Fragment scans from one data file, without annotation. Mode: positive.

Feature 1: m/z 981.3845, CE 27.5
m/z, int %
143.056, 100
225.102, 13
239.118, 15
267.113, 24
295.108, 26
297.123, 16
313.118, 24
341.113, 17
343.129, 16
467.145, 20
485.155, 33
517.182, 26
627.204, 90
659.230, 49

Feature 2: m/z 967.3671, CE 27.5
m/z, int %
87.067, 4
91.055, 5
119.049, 7
143.056, 100
147.044, 6
175.039, 11
207.065, 18
305.109, 3
373.099, 3
433.120, 2
517.141, 3
599.161, 5
741.209, 6
967.365, 3

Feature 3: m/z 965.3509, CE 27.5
m/z, int %
87.067, 4
91.055, 4
119.049, 5
143.056, 100
147.044, 5
175.039, 9
207.065, 15
305.109, 3
373.098, 3
433.120, 2
517.141, 4
599.161, 3
741.209, 5
759.218, 3

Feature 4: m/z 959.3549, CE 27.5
m/z, int %
137.023, 6
249.102, 5
251.118, 5
265.098, 5
279.113, 9
293.129, 5
307.107, 5
339.136, 4
619.193, 5
665.197, 4
679.212, 5
697.224, 100
836.286, 16
837.292, 4

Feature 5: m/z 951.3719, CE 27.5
m/z, int %
87.067, 4
91.055, 6
119.049, 8
119.086, 4
143.056, 100
147.044, 7
175.039, 13
175.148, 7
207.065, 19
305.109, 3
373.099, 3
599.160, 7
741.209, 7
951.370, 4

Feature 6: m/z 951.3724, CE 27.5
m/z, int %
87.067, 4
91.055, 6
119.049, 9
143.056, 100
147.044, 9
175.039, 17
207.065, 27
305.109, 4
373.099, 4
563.139, 3
581.150, 3
599.161, 10
741.209, 5
951.370, 5

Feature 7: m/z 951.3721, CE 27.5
m/z, int %
87.067, 4
91.055, 6
119.049, 9
143.056, 100
147.044, 8
175.039, 16
207.065, 27
305.109, 4
373.099, 4
563.140, 3
581.150, 3
599.161, 11
741.210, 5
951.370, 5

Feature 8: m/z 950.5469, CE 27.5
m/z, int %
67.055, 2
91.055, 4
92.050, 4
118.065, 15
162.091, 16
163.099, 5
202.159, 4
230.154, 30
292.191, 83
348.217, 3
510.271, 3
672.322, 3
788.494, 5
950.547, 100

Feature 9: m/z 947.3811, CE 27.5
m/z, int %
143.056, 100
251.118, 56
265.134, 52
279.113, 38
293.128, 42
311.139, 37
321.124, 32
455.182, 35
465.166, 34
483.176, 42
586.221, 34
604.229, 78
746.279, 44
915.352, 50

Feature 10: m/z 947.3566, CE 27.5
m/z, int %
239.118, 27
251.118, 60
263.118, 31
265.134, 56
279.113, 53
293.128, 33
311.139, 39
515.204, 33
600.235, 37
604.229, 31
618.245, 49
636.255, 100
741.314, 34
774.251, 35

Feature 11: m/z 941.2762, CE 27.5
m/z, int %
81.034, 1
87.067, 3
91.055, 4
97.029, 1
109.029, 2
127.039, 2
141.041, 2
143.056, 100
185.067, 2
305.109, 2
373.099, 2
499.131, 5
517.141, 5
535.152, 11

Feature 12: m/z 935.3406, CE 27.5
m/z, int %
87.067, 4
89.039, 2
117.034, 4
143.056, 100
145.028, 11
177.055, 19
305.109, 2
373.099, 3
433.121, 3
517.141, 3
569.150, 3
693.190, 2
711.198, 5
729.209, 4

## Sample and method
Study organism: Wisteria sinensis
Instrument: Q Exactive
Project: Reference metabolome of Wisteria sinensis, several tissues, redundant spectra removed
